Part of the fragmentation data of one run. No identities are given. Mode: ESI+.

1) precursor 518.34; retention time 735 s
518.54 12,
518.34 100,
516.79 11,
516.51 42,
504.51 10,
488.32 15,
453.15 15,
430.92 12,
385.17 14,
371.16 12,
362.93 13,
344.23 10,
311.93 11,
273.65 10,
270.33 13,
243.93 12,
226.95 20,
158.96 12

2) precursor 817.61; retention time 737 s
817.84 11,
817.61 100,
815.50 8,
813.66 7,
752.53 6,
729.59 7,
690.03 8,
651.93 8,
548.96 6,
498.91 7,
447.91 6,
431.92 9,
430.92 13,
340.16 8,
226.95 27,
226.80 7,
158.96 20,
79.82 7

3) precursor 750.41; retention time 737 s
750.52 7,
750.40 7,
747.85 9,
746.86 18,
712.38 21,
711.38 49,
710.38 49,
709.38 100,
702.85 7,
696.34 8,
685.43 8,
654.30 6,
482.92 6,
463.49 6,
362.92 7,
305.27 7,
226.95 9,
158.96 8

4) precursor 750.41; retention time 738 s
750.51 8,
747.85 16,
746.89 11,
746.85 20,
712.38 13,
711.38 37,
710.39 40,
709.38 100,
708.31 9,
695.36 13,
693.36 7,
685.44 11,
518.35 8,
430.91 11,
371.17 8,
362.92 8,
226.95 16,
158.96 15

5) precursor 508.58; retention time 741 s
508.65 4,
508.58 100,
508.55 83,
506.53 7,
476.78 5,
439.15 20,
430.92 5,
376.94 5,
372.17 9,
371.16 18,
354.95 4,
306.89 5,
284.29 4,
257.27 4,
256.30 4,
256.27 14,
253.31 6,
111.04 4

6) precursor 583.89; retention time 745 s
583.88 14,
582.37 46,
581.88 18,
581.83 12,
581.37 100,
581.01 13,
580.90 14,
580.61 13,
559.35 14,
551.84 19,
551.35 22,
492.55 12,
483.28 12,
474.94 13,
385.18 13,
372.19 13,
371.16 18,
311.13 16

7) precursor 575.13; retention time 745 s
575.41 50,
575.37 16,
573.57 18,
573.43 66,
573.34 37,
541.36 17,
540.86 25,
540.36 26,
539.34 18,
507.14 34,
479.04 12,
440.16 17,
439.15 55,
437.19 17,
374.17 13,
373.16 18,
372.17 37,
371.16 100

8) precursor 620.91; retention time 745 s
620.91 100,
619.30 10,
618.46 18,
618.38 12,
618.32 10,
617.93 10,
617.46 9,
617.37 13,
602.00 9,
587.38 10,
586.36 14,
585.39 17,
584.89 21,
584.38 23,
564.65 8,
554.88 11,
533.36 11,
475.24 10

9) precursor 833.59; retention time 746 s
833.59 11,
702.86 14,
691.46 6,
645.47 6,
634.87 14,
632.40 6,
572.86 5,
566.89 21,
558.86 10,
430.92 20,
362.92 25,
339.89 6,
339.03 5,
233.11 6,
226.95 100,
224.92 6,
221.92 5,
158.97 18

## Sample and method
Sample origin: Cyanobacteria
Acquired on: maXis
Preparation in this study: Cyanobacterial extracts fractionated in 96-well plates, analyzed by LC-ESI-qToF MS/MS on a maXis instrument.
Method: LC-ESI-qToF MS/MS, maXis
Dataset: Cyanobacteria
